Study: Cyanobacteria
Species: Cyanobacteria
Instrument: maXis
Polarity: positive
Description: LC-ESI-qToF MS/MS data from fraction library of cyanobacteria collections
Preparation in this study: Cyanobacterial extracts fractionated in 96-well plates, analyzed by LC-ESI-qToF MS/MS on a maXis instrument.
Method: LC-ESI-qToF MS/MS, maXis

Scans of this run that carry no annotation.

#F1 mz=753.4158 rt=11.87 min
- MAJOR (>10%): 94.090; 159.002; 419.856; 685.607; 686.609; 687.617
- MINOR (<10%): 119.115; 159.118; 227.007; 229.147; 419.349; 525.466; 683.648; 751.711

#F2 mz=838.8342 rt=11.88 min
- MAJOR (>10%): 159.003; 173.122; 174.125; 227.008; 363.014; 431.020; 499.023; 567.030; 635.036; 703.037
- MINOR (<10%): 174.170; 465.339; 685.596; 771.042

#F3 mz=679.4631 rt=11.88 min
- MAJOR (>10%): 439.310; 440.316; 455.330; 495.389; 496.393; 551.463; 552.473; 663.617; 664.619
- MINOR (<10%): 375.343; 456.331; 567.483; 608.548; 665.625

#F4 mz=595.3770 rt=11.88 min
- MAJOR (>10%): 121.021; 200.173; 203.042; 227.008; 255.296; 295.006; 322.053; 342.274; 363.011; 431.313; 525.418; 538.723; 542.404; 558.689

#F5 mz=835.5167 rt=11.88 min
- MAJOR (>10%): 159.003; 173.121; 227.008; 567.025
- MINOR (<10%): 174.125; 176.186; 281.125; 363.020; 391.387; 431.025; 635.038; 686.616; 703.041; 771.661

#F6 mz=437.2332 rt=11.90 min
- MAJOR (>10%): 199.081; 221.237; 227.060; 231.173; 301.114; 302.131; 375.457; 397.463; 406.422; 434.513; 435.407; 435.435; 435.465

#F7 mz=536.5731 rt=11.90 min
- MAJOR (>10%): 154.140; 170.096; 227.061; 228.063; 266.094; 267.105; 285.737; 318.950; 337.104; 432.140; 478.803; 482.776; 533.615; 534.850

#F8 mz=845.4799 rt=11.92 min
- MAJOR (>10%): 227.010; 460.342; 515.373; 517.392; 533.393; 575.417; 592.419; 593.420; 685.604; 785.659; 786.661; 787.661; 813.659; 843.724

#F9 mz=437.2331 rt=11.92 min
- MAJOR (>10%): 171.042; 182.236; 183.142; 215.105; 217.168; 266.032; 301.046; 301.285; 321.946; 371.259; 407.313; 418.366; 435.336; 435.403

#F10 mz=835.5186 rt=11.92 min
- MAJOR (>10%): 159.007; 173.123; 227.007; 363.016
- MINOR (<10%): 171.104; 176.191; 431.027; 499.014; 567.026; 635.031; 703.041; 704.043; 771.034; 831.819

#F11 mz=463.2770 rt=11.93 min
- MAJOR (>10%): 159.004; 171.109; 217.160; 227.011; 242.984; 257.026; 313.276; 337.248; 343.015; 393.224; 393.305; 394.939; 426.939; 461.278

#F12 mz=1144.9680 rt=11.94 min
- MAJOR (>10%): 226.948; 362.931; 430.913; 447.911; 482.529; 483.531; 1144.972
- MINOR (<10%): 325.215; 480.513; 484.542; 613.348; 685.440; 770.836; 827.698

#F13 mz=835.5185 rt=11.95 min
- MAJOR (>10%): 158.964; 173.077; 226.950; 294.943; 362.928; 430.913; 447.907; 566.896; 702.864
- MINOR (<10%): 213.167; 325.066; 567.887; 610.320; 831.653

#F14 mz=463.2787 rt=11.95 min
- MAJOR (>10%): 125.101; 166.095; 214.255; 226.950; 242.283; 259.045; 259.112; 362.198; 376.221; 393.205; 394.207; 447.313; 460.290; 461.179

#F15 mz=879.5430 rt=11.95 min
- MAJOR (>10%): 215.131; 217.104; 218.107; 226.952
- MINOR (<10%): 95.948; 215.095; 219.114; 265.957; 294.938; 441.285; 522.593; 741.886; 815.471; 815.514

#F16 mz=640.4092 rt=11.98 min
- MAJOR (>10%): 232.980; 265.969; 301.174; 439.209; 507.268; 513.256; 557.232; 569.307; 570.325; 593.034; 605.467; 638.647; 640.408
- MINOR (<10%): 498.284

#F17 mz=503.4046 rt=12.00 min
- MAJOR (>10%): 437.237; 503.407
- MINOR (<10%): 127.039; 156.078; 165.019; 184.889; 226.949; 381.202; 381.323; 419.263; 480.722; 500.515; 501.341; 501.533

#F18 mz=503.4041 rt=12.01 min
- MAJOR (>10%): 89.058; 144.016; 148.114; 184.891; 265.966; 331.125; 364.929; 437.237; 500.524; 501.297; 501.338; 501.372; 501.521; 503.406

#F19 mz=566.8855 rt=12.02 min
- MAJOR (>10%): 145.069; 158.964; 226.952; 227.960; 265.967; 283.235; 294.937; 362.925; 362.987; 430.911; 510.562; 564.598; 565.339; 565.368

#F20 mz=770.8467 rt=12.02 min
- MAJOR (>10%): 158.966; 159.968; 166.021; 226.951; 227.960; 362.924; 397.245; 430.912; 498.900; 566.887; 567.892; 634.879; 766.532; 770.844

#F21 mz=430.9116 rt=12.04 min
- MAJOR (>10%): 158.964; 226.950; 227.955; 429.233; 429.321
- MINOR (<10%): 90.976; 149.025; 173.081; 208.224; 265.964; 299.081; 312.287; 319.153; 368.971

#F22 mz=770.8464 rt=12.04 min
- MAJOR (>10%): 108.080; 110.062; 158.963; 164.917; 197.972; 226.951; 314.198; 351.159; 362.931; 430.913; 498.899; 566.883; 568.901; 634.863

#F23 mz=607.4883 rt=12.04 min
- MAJOR (>10%): 265.965; 323.216; 337.132; 401.940; 520.576; 605.419; 607.490
- MINOR (<10%): 198.967; 201.050; 300.956; 333.951; 479.186; 482.532; 530.525

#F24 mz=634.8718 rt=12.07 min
- MAJOR (>10%): 158.962; 159.962; 226.949; 282.317; 298.178; 333.961; 362.919; 430.910; 431.913; 432.918; 498.897; 569.303; 596.467; 632.372

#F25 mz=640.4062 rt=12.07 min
- MAJOR (>10%): 122.096; 158.961; 226.948; 283.319; 296.932; 371.148; 401.930; 480.530; 508.926; 585.359; 637.413; 638.616; 638.666; 640.407

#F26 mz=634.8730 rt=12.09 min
- MAJOR (>10%): 158.964; 159.971; 226.951; 265.960; 294.939; 362.924; 428.864; 430.911; 498.897; 520.570; 632.412
- MINOR (<10%): 228.948; 253.070; 433.261

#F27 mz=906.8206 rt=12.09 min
- MAJOR (>10%): 226.952; 241.167; 362.922; 430.907; 461.206; 492.244; 606.286; 634.877; 702.855; 770.854; 838.840; 903.561; 904.572; 906.832

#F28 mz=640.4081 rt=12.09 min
- MAJOR (>10%): 158.968; 182.961; 190.173; 199.096; 214.045; 226.952; 283.263; 486.792; 508.995; 569.312; 570.322; 570.497; 636.426; 640.408

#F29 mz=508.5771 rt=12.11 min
- MAJOR (>10%): 508.583
- MINOR (<10%): 256.266; 256.299; 270.312; 304.022; 423.171; 437.237; 438.231; 441.303; 442.324; 469.328; 506.457; 506.527; 506.570

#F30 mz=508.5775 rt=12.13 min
- MAJOR (>10%): 508.584
- MINOR (<10%): 158.967; 226.955; 272.304; 305.130; 305.165; 371.180; 385.272; 413.272; 437.245; 439.150; 441.301; 505.306; 506.579
